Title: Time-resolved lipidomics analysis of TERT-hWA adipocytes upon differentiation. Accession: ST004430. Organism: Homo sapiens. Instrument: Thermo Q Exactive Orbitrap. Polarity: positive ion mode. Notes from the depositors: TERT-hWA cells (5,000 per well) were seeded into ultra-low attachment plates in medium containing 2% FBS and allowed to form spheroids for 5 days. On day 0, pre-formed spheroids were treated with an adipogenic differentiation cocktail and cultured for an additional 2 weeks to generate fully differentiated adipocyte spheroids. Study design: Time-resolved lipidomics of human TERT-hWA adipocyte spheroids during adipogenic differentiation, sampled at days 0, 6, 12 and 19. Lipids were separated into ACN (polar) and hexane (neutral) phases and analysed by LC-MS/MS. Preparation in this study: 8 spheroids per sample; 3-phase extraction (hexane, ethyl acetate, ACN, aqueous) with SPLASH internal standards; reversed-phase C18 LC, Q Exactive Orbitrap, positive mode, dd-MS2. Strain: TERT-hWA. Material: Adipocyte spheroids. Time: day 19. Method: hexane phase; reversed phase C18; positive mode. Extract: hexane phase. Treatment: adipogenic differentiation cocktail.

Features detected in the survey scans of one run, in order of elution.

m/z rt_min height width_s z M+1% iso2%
372.0659 19.86 8.8e4 35 - - -
256.8504 19.86 8.6e4 48 - - -
274.8813 19.86 8.4e4 32 - - -
286.9072 19.86 8.1e4 29 - - -
322.1860 19.86 7.9e4 53 - - -
838.8383 19.86 7.9e4 38 - - -
425.2147 19.86 7.3e4 27 - - -
446.8876 19.86 6.4e4 35 - - -
272.9409 19.86 5.7e4 29 - - -
974.8074 19.86 5.7e4 16 - - -
465.3772 19.86 5.4e4 24 - - -
634.8770 19.91 2.7e5 54 - - -
422.8818 19.91 1.8e5 43 - - -
354.8943 19.91 1.8e5 46 - - -
437.8754 19.91 1.3e5 40 - - -
917.6986 19.91 1.2e5 11 - - -
685.4368 19.91 9.3e4 32 - - -
771.6492 19.91 9.2e4 32 1 53 -
548.8282 19.91 9.1e4 35 - - -
626.8437 19.91 8.4e4 40 - - -
380.2796 19.91 8.1e4 35 - - -
315.1780 19.91 7.6e4 56 - - -
750.7953 19.91 7.5e4 32 - - -
891.7397 19.91 7.5e4 27 - - -
616.8145 19.91 7.4e4 38 - - -
573.8506 19.91 7.3e4 32 - - -
469.3291 19.91 6.4e4 13 - - -
348.9901 19.91 5.9e4 24 - - -
709.8263 19.91 5.4e4 24 - - -
358.2010 19.95 2.2e5 40 1 33 -
569.4332 19.95 2.1e5 21 1 34 -
702.8643 19.95 2.0e5 377 - - -
410.8563 19.95 2.0e5 37 - - -
429.2403 19.95 1.9e5 27 1 36 -
299.1101 19.95 1.9e5 40 - - -
379.9164 19.95 1.8e5 46 - - -
447.9040 19.95 1.8e5 46 - - -
478.8437 19.95 1.6e5 40 - - -
342.8686 19.95 1.4e5 43 - - -
490.8692 19.95 1.4e5 40 - - -
255.0586 19.95 1.3e5 29 - - -
441.2976 19.95 1.3e5 29 - - -
309.2037 19.95 1.2e5 40 - - -
393.2978 19.95 1.2e5 24 - - -
515.8915 19.95 1.2e5 43 - - -
344.8657 19.95 1.1e5 35 - - -
553.4600 19.95 1.1e5 24 - - -
317.1148 19.95 1.0e5 24 - - -
559.5173 19.95 9.8e4 32 - - -
708.5104 19.95 9.3e4 40 - - -
374.0630 19.95 9.0e4 40 - - -
257.1359 19.95 8.4e4 43 - - -
351.0991 19.95 7.8e4 24 - - -
422.3261 19.95 7.3e4 24 - - -
252.9974 19.95 6.9e4 363 - - -
261.1100 19.95 6.9e4 29 - - -
264.9282 19.95 6.7e4 32 - - -
719.8552 19.95 6.6e4 27 - - -
504.3621 19.95 6.6e4 21 - - -
450.3574 19.95 6.3e4 38 - - -
567.3221 19.95 5.7e4 16 - - -
269.1360 19.95 5.4e4 32 - - -
293.1737 19.95 4.8e4 16 - - -
624.8480 20.00 2.4e5 48 - - -
284.9100 20.00 2.3e5 40 - - -
576.5350 20.00 1.9e5 32 1 42 -
760.8224 20.00 1.3e5 40 - - -
412.8532 20.00 1.3e5 35 - - -
369.8876 20.00 1.2e5 40 - - -
505.8630 20.00 9.6e4 35 - - -
301.9003 20.00 7.1e4 27 - - -
370.1286 20.00 7.0e4 48 - - -
684.8042 20.00 6.7e4 32 - - -
414.1827 20.00 6.1e4 43 - - -
350.9870 20.00 5.8e4 13 - - -
372.1360 20.00 5.1e4 16 - - -
546.8310 20.04 1.3e5 38 - - -
614.8188 20.04 1.2e5 37 - - -
416.3732 20.04 8.2e4 59 - - -
378.9002 20.04 7.7e4 32 - - -
359.2403 20.04 7.6e4 43 - - -
283.2264 20.04 5.1e4 29 - - -
945.7317 20.09 2.7e5 13 1 65 -
952.8319 20.09 2.0e5 13 1 64 -
311.9290 20.09 1.5e5 40 - - -
787.6783 20.09 1.1e5 24 - - -
475.4147 20.09 9.7e4 45 - - -
428.1985 20.09 8.7e4 56 - - -
332.2793 20.09 8.7e4 46 - - -
366.2638 20.09 7.3e4 37 - - -
305.2520 20.09 6.4e4 53 - - -
284.9932 20.09 6.4e4 35 - - -
260.1936 20.09 6.3e4 102 - - -
772.2733 20.09 6.2e4 35 - - -
406.2799 20.09 6.2e4 32 - - -
916.8334 20.13 2.7e5 13 1 61 -
874.8556 20.13 2.4e5 11 1 61 -
937.7004 20.13 1.3e5 11 - - -
1015.7138 20.13 1.1e5 11 - - -
828.8077 20.13 9.5e4 40 - - -
750.5594 20.13 7.9e4 37 - - -
352.2477 20.13 7.9e4 40 - - -
431.9173 20.13 7.7e4 53 - - -
335.2210 20.13 7.3e4 43 - - -
964.7188 20.13 7.2e4 11 - - -
267.1581 20.13 6.9e4 29 - - -
603.5339 20.17 1.2e5 16 - - -
400.2331 20.17 5.8e4 40 - - -
928.8277 20.22 1.1e5 19 - - -
332.3309 20.22 5.3e4 27 - - -
512.4165 20.26 2.6e5 1192 1 39 -
853.8098 20.26 1.3e5 13 - - -
665.4613 20.26 9.8e4 251 - - -
285.2979 20.26 6.3e4 43 - - -
432.2810 20.26 5.6e4 19 - - -
850.8851 20.31 2.6e5 16 - - -
1125.6740 20.31 2.1e5 19 1 61 -
1047.6578 20.31 2.0e5 24 1 58 60
834.5520 20.31 1.8e5 16 - - -
863.3551 20.31 1.8e5 16 - - -
951.8197 20.31 1.3e5 51 - - -
295.2267 20.31 1.1e5 261 - - -
462.1467 20.31 9.4e4 104 - - -
339.2889 20.31 7.4e4 13 - - -
272.2220 20.31 6.0e4 94 - - -
952.8160 20.35 2.8e5 21 1 60 -
849.5675 20.35 2.1e5 13 - - -
979.6662 20.35 2.0e5 13 1 72 -
300.2021 20.35 1.4e5 1211 - - -
912.8019 20.35 1.2e5 35 - - -
284.2667 20.35 9.4e4 1114 - - -
351.5773 20.40 1.4e5 21 - - -
378.2490 20.44 2.9e5 877 - - -
291.2532 20.44 2.0e5 990 - - -
857.8297 20.44 2.0e5 22 - - -
393.2883 20.44 1.9e5 187 - - -
296.2072 20.44 9.8e4 1181 - - -
328.2480 20.44 6.0e4 32 - - -
760.2207 20.49 1.2e5 278 - - -
386.1517 20.49 1.1e5 786 - - -
295.2114 20.49 7.5e4 59 - - -
549.4157 20.49 7.4e4 27 - - -
953.6554 20.53 2.4e5 16 1 46 -
268.2120 20.53 2.4e5 354 - - -
279.2320 20.53 1.5e5 820 - - -
403.2331 20.53 1.5e5 727 - - -
328.3576 20.53 1.4e5 1267 - - -
453.3984 20.53 1.1e5 334 - - -
399.2501 20.53 1.1e5 62 - - -
1167.6473 20.53 9.6e4 16 - - -
527.3651 20.53 8.7e4 27 - - -
271.1525 20.53 7.3e4 78 - - -
730.5841 20.58 2.9e5 13 1 42 -
1099.6602 20.58 2.2e5 16 - - -
822.5839 20.58 1.7e5 16 - - -
658.5107 20.58 1.5e5 780 - - -
892.7974 20.58 1.3e5 16 1 74 -
362.2257 20.58 9.5e4 29 - - -
290.2845 20.58 7.5e4 783 - - -
646.4600 20.58 7.3e4 29 - - -
422.2900 20.58 7.1e4 104 - - -
562.3664 20.62 2.0e5 883 - - -
1021.6408 20.62 1.4e5 13 1 71 -
326.2542 20.62 9.9e4 786 - - -
263.0817 20.62 8.9e4 283 - - -
388.2546 20.62 8.8e4 337 - - -
300.2900 20.67 1.5e5 1318 - - -
395.3565 20.67 1.4e5 794 - - -
610.5409 20.67 9.8e4 56 - - -
585.5285 20.67 9.6e4 59 - - -
736.5426 20.67 5.2e4 27 - - -
278.1315 20.67 5.2e4 19 - - -
952.8301 20.71 1.2e5 32 - - -
330.3002 20.71 5.5e4 43 - - -
583.3782 20.76 9.7e4 283 - - -
894.7583 20.76 7.5e4 27 - - -
338.2686 20.76 6.1e4 48 - - -
268.1753 20.76 5.1e4 35 - - -
584.5248 20.80 2.1e5 62 - - -
770.8517 20.84 1.4e5 302 - - -
811.7163 20.84 1.1e5 13 - - -
954.8459 20.84 7.9e4 11 - - -
322.1864 20.84 7.1e4 647 - - -
450.3576 20.84 5.9e4 32 - - -
381.3398 20.84 5.0e4 27 - - -
883.7147 20.89 2.5e5 19 1 67 -
893.7579 20.89 1.0e5 27 - - -
416.3740 20.89 8.6e4 339 - - -
947.7463 20.89 8.3e4 11 - - -
332.9990 20.89 5.6e4 27 - - -
478.1780 20.89 5.4e4 35 - - -
815.7102 20.93 2.1e5 29 1 59 -
358.2008 20.93 1.8e5 54 - - -
497.4250 20.93 7.1e4 716 - - -
325.2203 20.93 6.7e4 24 - - -
406.2800 20.93 6.3e4 59 - - -
276.2169 20.93 5.4e4 21 - - -
851.7111 20.98 2.6e5 38 - - -
921.7298 20.98 1.5e5 14 - - -
548.8282 20.98 1.1e5 40 - - -
422.3264 20.98 8.3e4 43 - - -
374.0629 20.98 8.0e4 32 - - -
288.1803 20.98 6.3e4 40 - - -
270.9775 20.98 6.0e4 43 - - -
420.9683 20.98 5.5e4 24 - - -
841.6681 21.02 2.4e5 29 1 54 -
292.2849 21.02 1.2e5 713 - - -
393.2977 21.02 1.2e5 21 - - -
708.5126 21.02 7.9e4 278 - - -
264.9282 21.02 6.6e4 37 - - -
577.5389 21.02 6.6e4 21 - - -
567.3215 21.02 6.1e4 19 - - -
252.1809 21.02 6.1e4 288 - - -
402.8244 21.02 5.9e4 22 - - -
634.8769 21.06 2.6e5 344 - - -
857.6999 21.06 2.6e5 16 1 53 -
692.8357 21.06 2.2e5 328 - - -
760.8230 21.06 1.4e5 334 - - -
441.2977 21.06 1.4e5 29 - - -
559.5173 21.06 1.0e5 35 - - -
685.4359 21.06 1.0e5 27 - - -
815.6531 21.06 9.1e4 24 - - -
358.2504 21.06 7.3e4 32 - - -
709.8252 21.06 7.1e4 32 - - -
352.2478 21.06 6.9e4 43 - - -
752.7910 21.06 5.6e4 21 - - -
427.8466 21.06 5.3e4 14 - - -
262.1648 21.06 5.0e4 22 - - -
429.2402 21.11 2.0e5 29 1 30 -
569.4333 21.11 2.0e5 24 1 40 -
986.9112 21.11 1.2e5 16 1 72 -
553.4596 21.11 1.1e5 21 - - -
351.0992 21.11 9.6e4 21 - - -
317.1148 21.11 9.6e4 21 - - -
587.5486 21.11 9.4e4 37 - - -
372.0663 21.11 9.0e4 310 - - -
261.1100 21.11 7.2e4 29 - - -
350.9869 21.11 6.9e4 24 - - -
414.1829 21.11 6.8e4 32 - - -
469.3290 21.11 6.5e4 14 - - -
267.1579 21.11 6.3e4 37 - - -
384.2075 21.11 6.2e4 21 - - -
499.9047 21.11 6.0e4 35 - - -
476.9040 21.11 6.0e4 32 - - -
446.8881 21.11 5.6e4 40 - - -
359.2048 21.11 5.4e4 16 - - -
359.2402 21.11 5.4e4 19 - - -
303.2892 21.11 5.2e4 37 - - -
255.0586 21.16 1.6e5 29 - - -
437.3463 21.16 1.4e5 315 - - -
958.8795 21.16 8.7e4 16 - - -
431.9173 21.16 8.0e4 46 - - -
975.7593 21.16 7.6e4 14 - - -
301.9002 21.16 7.6e4 37 - - -
641.8379 21.16 7.4e4 35 - - -
320.3162 21.16 6.9e4 716 - - -
271.1151 21.16 6.6e4 27 - - -
972.8958 21.16 6.4e4 11 - - -
276.8783 21.16 6.3e4 30 - - -
638.6563 21.16 5.8e4 51 - - -
331.2226 21.16 5.6e4 29 - - -
933.7875 21.20 1.2e5 24 1 65 -
914.8168 21.20 1.1e5 40 1 69 -
818.7811 21.20 5.6e4 27 - - -
380.3375 21.29 2.6e5 1197 - - -
838.8389 21.29 9.4e4 299 - - -
351.3302 21.29 7.9e4 259 - - -
283.1902 21.29 7.6e4 783 - - -
313.1617 21.29 5.6e4 40 - - -
1085.7190 21.34 2.2e5 19 1 73 -
1015.8520 21.34 1.3e5 11 - - -
1153.7031 21.34 1.1e5 13 - - -
1007.7046 21.34 1.0e5 13 - - -
385.7753 21.34 9.1e4 73 - - -
293.1733 21.34 5.3e4 35 - - -
992.8868 21.38 2.5e5 16 1 68 -
966.7343 21.38 1.9e5 16 1 56 -
859.7734 21.38 1.8e5 13 1 73 55
1075.6873 21.38 1.4e5 13 1 57 -
917.8329 21.38 1.2e5 46 - - -
560.4233 21.38 1.0e5 187 - - -
980.8443 21.38 8.5e4 11 - - -
253.2164 21.38 8.4e4 783 - - -
256.1757 21.38 7.9e4 796 - - -
646.4603 21.38 7.0e4 678 - - -
832.7774 21.42 1.0e5 13 - - -
750.5594 21.42 9.8e4 716 - - -
368.2640 21.42 6.9e4 21 - - -
379.2516 21.42 6.2e4 21 - - -
898.7834 21.47 9.4e4 48 - - -
352.2327 21.47 7.2e4 30 - - -
1008.7064 21.47 6.5e4 27 - - -
557.4453 21.47 5.7e4 35 - - -
285.2056 21.47 4.9e4 16 - - -
1059.7042 21.56 2.7e5 16 1 55 -
966.8693 21.56 2.6e5 19 1 75 -
981.6891 21.56 1.2e5 13 - - -
286.2379 21.56 1.1e5 213 - - -
1127.6921 21.56 1.1e5 16 - - -
352.3061 21.56 1.0e5 1071 - - -
308.2068 21.56 5.1e4 48 - - -
991.7156 21.60 2.9e5 19 1 68 -
850.6531 21.60 2.2e5 16 1 65 -
916.8323 21.60 2.0e5 24 - - -
954.8401 21.60 1.6e5 27 1 70 -
850.9439 21.60 1.5e5 11 - - -
1049.6747 21.60 1.4e5 16 1 58 -
550.4908 21.60 1.1e5 29 - - -
1117.6632 21.60 9.2e4 11 - - -
377.3266 21.60 8.9e4 786 - - -
513.4197 21.60 8.2e4 708 - - -
278.1315 21.60 6.9e4 53 - - -
570.4585 21.65 2.6e5 1302 - - -
314.2690 21.65 1.9e5 404 - - -
989.8344 21.65 1.0e5 19 1 75 -
563.3706 21.65 7.7e4 689 - - -
300.2169 21.65 7.6e4 393 - - -
368.4255 21.65 6.7e4 299 - - -
365.3457 21.65 4.9e4 24 - - -
262.1651 21.69 5.4e4 43 - - -
257.0996 21.69 5.2e4 27 - - -
298.2458 21.73 4.8e4 27 - - -
824.8521 21.78 2.4e5 16 1 50 -
834.7919 21.78 2.3e5 19 1 61 -
824.8360 21.78 2.1e5 13 - - -
694.8329 21.78 8.0e4 328 - - -
612.5570 21.78 5.2e4 40 - - -
894.8471 21.82 2.5e5 19 1 66 -
839.7473 21.82 1.1e5 16 1 57 -
887.6837 21.82 9.3e4 11 - - -
965.6991 21.82 7.6e4 11 - - -
895.7729 21.87 1.6e5 21 1 70 -
332.2797 21.91 8.9e4 726 - - -
406.2803 21.91 5.4e4 32 - - -
557.4459 21.91 5.3e4 30 - - -
841.6678 21.96 9.0e4 32 - - -
651.8675 21.96 7.6e4 352 - - -
777.8136 21.96 5.3e4 131 - - -
843.6846 22.00 2.4e5 79 - - -
808.7783 22.00 1.7e5 16 1 69 -
843.7419 22.00 1.6e5 16 1 56 -
626.8452 22.00 8.7e4 344 - - -
414.1836 22.00 6.5e4 354 - - -
813.7320 22.04 1.5e5 16 1 68 -
325.2209 22.04 6.2e4 227 - - -
268.1755 22.04 5.9e4 51 - - -
332.9993 22.04 5.4e4 11 - - -
303.2896 22.04 5.1e4 11 - - -
869.7569 22.09 2.7e5 35 1 60 -
951.7794 22.09 1.0e5 16 - - -
956.8662 22.09 8.6e4 38 1 78 -
358.2509 22.09 7.1e4 237 - - -
709.8261 22.09 6.4e4 299 - - -
264.9287 22.09 6.2e4 293 - - -
272.2586 22.09 5.4e4 38 - - -
334.8372 22.09 5.3e4 44 - - -
638.6568 22.09 5.3e4 38 - - -
372.1363 22.09 5.1e4 14 - - -
869.7001 22.14 2.9e5 65 1 67 -
371.1629 22.14 4.8e4 27 - - -
576.5360 22.18 1.8e5 344 - - -
682.8069 22.18 1.1e5 360 - - -
305.1724 22.18 4.8e4 27 - - -
446.8884 22.23 6.9e4 238 - - -
341.2669 22.27 4.8e4 57 - - -
624.8482 22.32 2.7e5 352 - - -
422.8823 22.32 2.1e5 317 - - -
464.3742 22.32 1.7e5 716 - - -
696.6077 22.32 1.3e5 14 - - -
1026.9975 22.32 1.1e5 11 1 102 -
828.8114 22.32 9.0e4 230 - - -
616.8163 22.32 8.5e4 365 - - -
750.7943 22.32 8.4e4 336 - - -
684.8040 22.32 7.1e4 357 - - -
719.8550 22.32 6.1e4 256 - - -
614.8195 22.37 1.4e5 312 - - -
313.2357 22.37 9.1e4 734 - - -
703.7099 22.37 8.7e4 11 - - -
429.3196 22.37 5.5e4 14 - - -
310.9132 22.37 5.4e4 27 - - -
332.8402 22.37 5.1e4 52 - - -
830.8060 22.37 4.9e4 57 - - -
919.8532 22.37 4.7e4 14 - - -
641.8387 22.41 8.1e4 323 - - -
504.8474 22.41 5.0e4 38 - - -
583.8799 22.46 1.5e5 307 - - -
465.3778 22.46 5.5e4 323 - - -
257.0999 22.46 5.2e4 27 - - -
284.2224 22.50 4.7e4 44 - - -
378.9007 22.55 7.2e4 344 - - -
935.8836 22.55 7.0e4 14 - - -
270.9781 22.55 6.6e4 323 - - -
368.2920 22.55 5.1e4 30 - - -
332.3315 22.55 5.0e4 303 - - -
762.8217 22.55 4.5e4 22 - - -
962.9119 22.59 1.8e5 16 1 70 -
951.7603 22.59 9.1e4 11 - - -
920.8653 22.59 8.3e4 16 - - -
948.8968 22.59 7.6e4 11 - - -
896.7997 22.59 6.0e4 189 - - -
